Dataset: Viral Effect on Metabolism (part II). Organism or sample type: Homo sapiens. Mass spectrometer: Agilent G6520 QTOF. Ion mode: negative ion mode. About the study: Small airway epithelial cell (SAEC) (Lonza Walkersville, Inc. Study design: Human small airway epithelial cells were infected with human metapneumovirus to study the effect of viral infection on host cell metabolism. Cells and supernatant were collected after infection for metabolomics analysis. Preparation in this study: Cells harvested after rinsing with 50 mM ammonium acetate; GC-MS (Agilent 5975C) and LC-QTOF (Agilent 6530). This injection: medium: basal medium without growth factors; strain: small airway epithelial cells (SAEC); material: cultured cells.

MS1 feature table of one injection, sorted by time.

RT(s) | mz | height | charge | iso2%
346 | 756.477 | 2.1e3 | 1 | -
348 | 365.263 | 1.4e3 | - | -
349 | 780.478 | 2.8e3 | 1 | -
349 | 194.940 | 1.1e3 | - | -
349 | 796.453 | 1.1e3 | 1 | -
351 | 174.059 | 1.9e3 | - | -
351 | 372.108 | 1.7e3 | - | -
351 | 339.034 | 1.3e3 | - | -
352 | 265.029 | 1.4e3 | - | -
352 | 202.052 | 1.3e3 | - | -
352 | 257.046 | 1.1e3 | - | -
353 | 352.037 | 1.6e3 | - | -
353 | 291.099 | 1.0e3 | - | -
354 | 366.053 | 1.6e3 | - | -
354 | 755.464 | 1.6e3 | - | -
355 | 894.944 | 1.5e3 | - | -
356 | 269.044 | 1.2e3 | - | -
356 | 269.244 | 1.0e3 | - | -
357 | 754.462 | 2.4e3 | - | -
360 | 269.041 | 1.2e3 | - | -
361 | 730.465 | 2.7e3 | 1 | -
362 | 274.148 | 1.1e3 | - | -
363 | 165.022 | 1.1e3 | - | -
364 | 122.968 | 2.2e3 | - | -
364 | 194.987 | 1.3e3 | - | -
365 | 204.913 | 1.5e3 | - | -
366 | 183.007 | 1.1e3 | - | -
366 | 318.148 | 1.1e3 | - | -
366 | 116.998 | 1.0e3 | - | -
367 | 311.172 | 1.0e3 | - | -
368 | 132.936 | 1.4e3 | - | -
369 | 275.105 | 1.5e3 | - | -
369 | 430.975 | 1.4e3 | - | -
371 | 180.991 | 2.6e3 | - | -
372 | 704.448 | 1.8e3 | 1 | -
372 | 248.050 | 1.4e3 | - | -
373 | 325.184 | 1.2e3 | - | -
375 | 255.026 | 1.8e3 | - | -
375 | 274.152 | 1.0e3 | - | -
377 | 305.033 | 1.2e3 | - | -
378 | 265.145 | 1.3e3 | - | -
378 | 274.149 | 1.2e3 | - | -
378 | 291.102 | 1.2e3 | - | -
379 | 234.045 | 1.2e3 | - | -
379 | 351.093 | 1.1e3 | - | -
381 | 194.936 | 1.4e3 | - | -
381 | 269.047 | 1.4e3 | - | -
382 | 275.104 | 1.5e3 | - | -
382 | 307.011 | 1.1e3 | - | -
383 | 173.957 | 1.2e3 | - | -
384 | 365.263 | 1.2e3 | - | -
385 | 307.018 | 1.1e3 | - | -
386 | 115.076 | 2.4e3 | - | -
386 | 176.983 | 1.8e3 | - | -
386 | 269.247 | 1.3e3 | - | -
387 | 261.057 | 1.8e3 | - | -
388 | 265.149 | 1.4e3 | - | -
389 | 330.980 | 2.4e3 | - | -
389 | 339.033 | 2.0e3 | - | -
389 | 244.986 | 1.2e3 | - | -
390 | 165.026 | 1.0e3 | - | -
390 | 174.957 | 1.0e3 | - | -
391 | 194.937 | 1.3e3 | - | -
392 | 341.025 | 1.2e3 | - | -
394 | 275.105 | 1.5e3 | - | -
394 | 327.017 | 1.4e3 | - | -
395 | 289.063 | 1.9e3 | - | -
395 | 344.982 | 1.4e3 | - | -
396 | 285.046 | 3.3e3 | - | -
396 | 268.077 | 1.5e3 | - | -
396 | 188.939 | 1.4e3 | - | -
396 | 480.969 | 1.4e3 | - | -
397 | 116.962 | 3.0e3 | - | -
397 | 263.042 | 1.9e3 | - | -
397 | 316.062 | 1.2e3 | - | -
398 | 248.049 | 1.7e3 | - | -
398 | 215.037 | 1.5e3 | - | -
399 | 173.958 | 1.2e3 | - | -
400 | 215.035 | 1.8e3 | - | -
400 | 232.923 | 1.6e3 | - | -
400 | 265.029 | 1.3e3 | - | -
400 | 158.083 | 1.1e3 | - | -
400 | 201.122 | 1.1e3 | - | -
401 | 136.937 | 1.8e3 | - | -
401 | 98.952 | 1.1e3 | - | -
403 | 192.069 | 1.1e3 | - | -
403 | 269.050 | 1.1e3 | - | -
404 | 276.050 | 1.5e3 | - | -
404 | 194.057 | 1.1e3 | - | -
405 | 503.161 | 3.6e3 | - | -
405 | 135.971 | 1.5e3 | - | -
406 | 209.069 | 3.3e3 | - | -
406 | 325.022 | 2.8e3 | - | -
406 | 138.942 | 2.1e3 | - | -
406 | 307.015 | 1.2e3 | - | -
408 | 230.988 | 3.2e3 | - | -
408 | 365.109 | 1.2e3 | - | -
409 | 280.984 | 2.9e3 | - | -
409 | 265.145 | 1.2e3 | - | -
410 | 202.050 | 3.3e3 | - | -
410 | 433.292 | 1.5e3 | - | -
411 | 286.102 | 2.3e3 | - | -
411 | 181.069 | 1.8e3 | - | -
411 | 289.068 | 1.6e3 | - | -
411 | 132.996 | 1.2e3 | - | -
412 | 341.028 | 1.6e3 | - | -
412 | 447.271 | 1.0e3 | - | -
413 | 194.938 | 1.4e3 | - | -
413 | 234.049 | 1.0e3 | - | -
414 | 605.997 | 1.3e3 | - | -
414 | 262.072 | 1.3e3 | - | -
414 | 242.176 | 1.1e3 | - | -
414 | 257.043 | 1.1e3 | - | -
416 | 327.020 | 1.2e3 | - | -
417 | 194.984 | 1.1e3 | - | -
418 | 263.045 | 1.7e3 | - | -
419 | 430.973 | 1.7e3 | - | -
419 | 248.051 | 1.3e3 | - | -
419 | 257.047 | 1.0e3 | - | -
419 | 235.108 | 1.0e3 | - | -
420 | 345.088 | 1.8e3 | - | -
420 | 265.027 | 1.4e3 | - | -
421 | 274.054 | 2.9e3 | - | -
421 | 230.989 | 2.9e3 | - | -
421 | 194.939 | 1.5e3 | - | -
422 | 494.967 | 1.5e3 | - | -
422 | 291.098 | 1.1e3 | - | -
423 | 124.999 | 1.3e3 | - | -
423 | 276.048 | 1.3e3 | - | -
424 | 330.122 | 2.5e3 | - | -
424 | 263.040 | 1.8e3 | - | -
424 | 220.065 | 1.2e3 | - | -
424 | 165.020 | 1.0e3 | - | -
425 | 74.025 | 1.9e3 | - | -
425 | 316.073 | 1.2e3 | - | -
426 | 130.993 | 2.5e3 | - | -
426 | 140.032 | 1.5e3 | - | -
426 | 391.091 | 1.0e3 | - | -
426 | 388.132 | 1.0e3 | - | -
427 | 230.987 | 3.1e3 | - | -
427 | 201.125 | 1.0e3 | - | -
428 | 319.025 | 1.8e3 | - | -
428 | 365.099 | 1.0e3 | - | -
429 | 223.013 | 1.9e3 | - | -
429 | 275.108 | 1.6e3 | - | -
429 | 325.184 | 1.3e3 | - | -
429 | 780.029 | 1.1e3 | - | -
429 | 287.099 | 1.1e3 | - | -
429 | 435.115 | 1.1e3 | - | -
430 | 330.117 | 2.3e3 | - | -
430 | 380.975 | 1.6e3 | - | -
431 | 286.101 | 3.7e3 | - | -
431 | 348.118 | 1.8e3 | - | -
431 | 375.119 | 1.5e3 | - | -
432 | 359.068 | 2.2e3 | - | -
432 | 194.055 | 1.2e3 | - | -
432 | 231.134 | 1.1e3 | - | -
433 | 124.995 | 2.2e3 | - | -
433 | 1041.041 | 1.2e3 | - | -
434 | 345.089 | 1.5e3 | - | -
434 | 430.975 | 1.4e3 | - | -
435 | 201.123 | 1.1e3 | - | -
436 | 449.128 | 1.2e3 | - | -
438 | 253.217 | 2.4e3 | 1 | -
438 | 384.144 | 2.1e3 | - | -
438 | 881.023 | 1.3e3 | - | -
438 | 435.118 | 1.1e3 | - | -
438 | 394.231 | 1.1e3 | - | -
438 | 279.007 | 1.0e3 | - | -
439 | 503.147 | 1.7e3 | - | -
439 | 218.993 | 1.4e3 | - | -
439 | 242.075 | 1.2e3 | - | -
440 | 285.047 | 1.7e3 | - | -
441 | 389.039 | 1.2e3 | - | -
441 | 359.129 | 1.2e3 | - | -
442 | 358.135 | 3.0e3 | - | -
442 | 217.119 | 2.0e3 | - | -
442 | 187.110 | 1.2e3 | - | -
442 | 530.962 | 1.1e3 | - | -
442 | 144.995 | 1.1e3 | - | -
442 | 539.120 | 1.0e3 | - | -
443 | 498.139 | 1.8e3 | - | -
443 | 146.174 | 1.3e3 | - | -
444 | 121.030 | 3.6e3 | - | -
444 | 371.071 | 2.7e3 | - | -
444 | 190.054 | 1.7e3 | - | -
444 | 513.110 | 1.6e3 | - | -
444 | 519.119 | 1.5e3 | - | -
444 | 365.264 | 1.5e3 | - | -
444 | 112.985 | 1.3e3 | - | -
444 | 969.001 | 1.3e3 | - | -
444 | 498.220 | 1.0e3 | - | -
445 | 168.046 | 2.2e3 | - | -
445 | 319.027 | 2.1e3 | - | -
445 | 291.127 | 1.8e3 | - | -
445 | 426.155 | 1.2e3 | - | -
445 | 817.265 | 9.9e2 | - | -
448 | 177.052 | 3.4e3 | - | -
448 | 231.000 | 3.0e3 | - | -
448 | 205.030 | 2.2e3 | - | -
448 | 844.989 | 1.6e3 | - | -
448 | 359.086 | 1.5e3 | - | -
448 | 894.985 | 1.3e3 | - | -
448 | 833.278 | 1.1e3 | - | -
449 | 141.026 | 2.5e3 | - | -
449 | 154.957 | 1.7e3 | - | -
449 | 794.991 | 1.6e3 | - | -
449 | 219.008 | 1.3e3 | - | -
449 | 129.096 | 1.2e3 | - | -
449 | 539.150 | 1.1e3 | - | -
450 | 665.219 | 3.1e3 | - | -
450 | 371.093 | 2.7e3 | - | -
450 | 131.001 | 2.4e3 | - | -
450 | 373.083 | 1.5e3 | - | -
450 | 231.147 | 1.1e3 | - | -
451 | 280.998 | 2.5e3 | - | -
451 | 242.090 | 1.4e3 | - | -
451 | 487.206 | 1.0e3 | - | -
452 | 286.119 | 3.6e3 | - | -
452 | 217.133 | 2.0e3 | - | -
452 | 330.997 | 1.9e3 | - | -
452 | 74.031 | 1.7e3 | - | -
452 | 503.173 | 1.6e3 | - | -
452 | 187.121 | 1.3e3 | - | -
452 | 359.148 | 1.3e3 | - | -
452 | 233.058 | 1.3e3 | - | -
454 | 124.999 | 2.4e3 | - | -
454 | 293.176 | 1.1e3 | - | -
455 | 482.169 | 3.0e3 | 1 | -
455 | 205.017 | 2.5e3 | - | -
455 | 744.952 | 1.6e3 | - | -
455 | 788.542 | 1.1e3 | - | -
456 | 894.944 | 1.4e3 | - | -
456 | 135.970 | 1.2e3 | - | -
458 | 384.144 | 2.4e3 | - | -
458 | 513.110 | 2.0e3 | - | -
458 | 124.007 | 1.9e3 | - | -
458 | 444.971 | 1.4e3 | - | -
458 | 375.120 | 1.3e3 | - | -
458 | 344.096 | 1.1e3 | - | -
459 | 249.035 | 2.3e3 | - | -
459 | 315.117 | 2.3e3 | - | -
459 | 455.180 | 1.4e3 | - | -
459 | 119.135 | 1.3e3 | - | -
459 | 681.163 | 1.1e3 | - | -
459 | 650.217 | 9.9e2 | - | -
460 | 331.086 | 2.9e3 | - | -
460 | 190.053 | 2.0e3 | - | -
460 | 138.019 | 1.1e3 | - | -
461 | 211.067 | 1.9e3 | - | -
461 | 287.101 | 1.3e3 | - | -
461 | 205.049 | 1.3e3 | - | -
461 | 498.221 | 1.2e3 | - | -
461 | 426.154 | 1.0e3 | - | -
461 | 220.066 | 1.0e3 | - | -
462 | 649.215 | 3.0e3 | - | -
463 | 209.068 | 2.4e3 | - | -
463 | 430.976 | 1.5e3 | - | -
463 | 833.239 | 1.3e3 | - | -
463 | 144.995 | 1.2e3 | - | -
464 | 275.107 | 1.2e3 | - | -
464 | 207.199 | 1.0e3 | - | -
465 | 358.134 | 2.7e3 | - | -
465 | 291.125 | 1.7e3 | - | -
465 | 223.012 | 1.3e3 | - | -
466 | 225.079 | 2.2e3 | - | -
466 | 503.146 | 1.8e3 | - | -
466 | 844.946 | 1.8e3 | 1 | -
466 | 285.048 | 1.6e3 | - | -
467 | 519.119 | 1.9e3 | - | -
467 | 233.046 | 1.5e3 | - | -
468 | 185.018 | 1.0e3 | - | -
469 | 177.042 | 3.3e3 | - | -
469 | 280.983 | 2.7e3 | - | -
469 | 330.979 | 2.1e3 | - | -
469 | 158.082 | 1.3e3 | - | -
470 | 230.986 | 3.3e3 | - | -
470 | 180.990 | 2.5e3 | - | -
470 | 251.102 | 1.7e3 | - | -
470 | 359.067 | 1.7e3 | - | -
470 | 644.958 | 1.6e3 | - | -
470 | 115.076 | 1.5e3 | - | -
470 | 242.077 | 1.4e3 | - | -
471 | 154.947 | 2.4e3 | - | -
471 | 74.025 | 1.9e3 | - | -
471 | 263.035 | 1.8e3 | - | -
471 | 380.976 | 1.6e3 | - | -
471 | 794.948 | 1.6e3 | - | -
471 | 359.129 | 1.4e3 | - | -
471 | 435.116 | 1.2e3 | - | -
471 | 480.968 | 1.1e3 | - | -
471 | 389.035 | 1.1e3 | - | -
472 | 129.050 | 2.6e3 | - | -
472 | 373.060 | 1.7e3 | - | -
472 | 594.963 | 1.6e3 | - | -
472 | 235.181 | 1.5e3 | - | -
472 | 279.005 | 1.2e3 | - | -
472 | 165.021 | 1.1e3 | - | -
472 | 336.100 | 1.0e3 | - | -
474 | 394.974 | 1.5e3 | - | -
474 | 494.968 | 1.4e3 | - | -
476 | 172.957 | 3.5e3 | - | -
477 | 171.138 | 2.7e3 | - | -
477 | 271.084 | 2.4e3 | - | -
477 | 539.122 | 1.7e3 | - | -
477 | 694.955 | 1.4e3 | - | -
478 | 253.074 | 2.2e3 | - | -
478 | 555.096 | 1.7e3 | - | -
478 | 129.090 | 1.4e3 | - | -
479 | 130.992 | 2.8e3 | - | -
479 | 225.081 | 1.7e3 | - | -
480 | 345.088 | 1.6e3 | - | -
481 | 124.994 | 2.3e3 | - | -
482 | 373.067 | 2.7e3 | - | -
482 | 388.814 | 1.0e3 | - | -
483 | 185.014 | 1.0e3 | - | -
484 | 444.989 | 1.8e3 | - | -
486 | 225.002 | 1.1e3 | - | -
487 | 430.999 | 1.3e3 | - | -
488 | 267.077 | 1.3e3 | - | -
488 | 291.121 | 1.0e3 | - | -
490 | 129.046 | 1.7e3 | - | -
493 | 444.992 | 2.1e3 | - | -
493 | 221.090 | 1.0e3 | - | -
494 | 446.999 | 1.4e3 | - | -
494 | 388.133 | 1.1e3 | - | -
495 | 544.963 | 1.4e3 | - | -
496 | 129.050 | 1.6e3 | - | -
497 | 419.088 | 1.1e3 | - | -
497 | 276.950 | 1.0e3 | - | -
498 | 250.040 | 1.0e3 | - | -
499 | 332.059 | 1.0e3 | - | -
500 | 220.994 | 2.3e3 | - | -
501 | 431.011 | 1.5e3 | - | -
502 | 311.168 | 1.0e3 | - | -
504 | 216.068 | 1.4e3 | - | -
505 | 217.119 | 2.9e3 | - | -
505 | 487.275 | 1.3e3 | - | -
506 | 339.039 | 1.1e3 | - | -
507 | 274.051 | 2.8e3 | - | -
509 | 146.174 | 1.2e3 | - | -
510 | 431.019 | 2.3e3 | - | -
510 | 487.281 | 1.3e3 | - | -
510 | 276.952 | 1.2e3 | - | -
510 | 325.018 | 1.1e3 | - | -
510 | 706.993 | 1.1e3 | - | -
511 | 323.101 | 1.0e3 | - | -
512 | 635.353 | 1.2e3 | - | -
513 | 486.987 | 1.2e3 | - | -
514 | 322.111 | 2.7e3 | - | -
514 | 388.131 | 1.0e3 | - | -
515 | 189.034 | 1.9e3 | - | -
515 | 318.937 | 1.4e3 | - | -
515 | 488.981 | 1.3e3 | - | -
516 | 429.027 | 2.9e3 | 1 | -
516 | 115.024 | 1.6e3 | - | -
516 | 257.072 | 1.3e3 | - | -
516 | 213.185 | 1.1e3 | - | -
516 | 272.085 | 1.1e3 | - | -
516 | 323.106 | 1.0e3 | - | -
516 | 316.068 | 1.0e3 | - | -
518 | 262.976 | 3.2e3 | - | -
518 | 345.089 | 2.1e3 | - | -
518 | 262.067 | 1.1e3 | - | -
519 | 211.066 | 1.5e3 | - | -
520 | 594.973 | 1.1e3 | - | -
522 | 214.044 | 3.5e3 | - | -
522 | 320.934 | 1.8e3 | - | -
522 | 194.989 | 1.1e3 | - | -
523 | 419.085 | 1.8e3 | - | -
523 | 464.103 | 1.7e3 | - | -
523 | 539.027 | 1.1e3 | - | -
524 | 521.058 | 3.5e3 | - | -
524 | 251.100 | 2.8e3 | - | -
524 | 479.073 | 2.3e3 | 1 | 53
524 | 253.074 | 1.8e3 | - | -
524 | 421.105 | 1.4e3 | - | -
524 | 278.114 | 1.3e3 | - | -
524 | 631.145 | 1.1e3 | - | -
525 | 309.081 | 2.7e3 | - | -
525 | 523.055 | 2.6e3 | - | -
525 | 187.106 | 1.7e3 | - | -
525 | 537.032 | 1.3e3 | - | -
525 | 579.015 | 1.1e3 | - | -
525 | 269.978 | 1.0e3 | - | -
525 | 325.181 | 1.0e3 | - | -
526 | 405.069 | 1.7e3 | 1 | -
526 | 136.891 | 1.3e3 | - | -
526 | 308.084 | 1.0e3 | - | -
527 | 465.098 | 3.5e3 | 1 | -
527 | 581.011 | 1.2e3 | - | -
528 | 197.807 | 2.4e3 | - | -
528 | 723.180 | 1.8e3 | - | -
528 | 187.106 | 1.5e3 | - | -
528 | 270.975 | 1.4e3 | - | -
528 | 444.972 | 1.2e3 | - | -
528 | 276.048 | 1.1e3 | - | -
528 | 426.938 | 1.0e3 | - | -
529 | 590.252 | 1.1e3 | - | -
529 | 188.045 | 1.0e3 | - | -
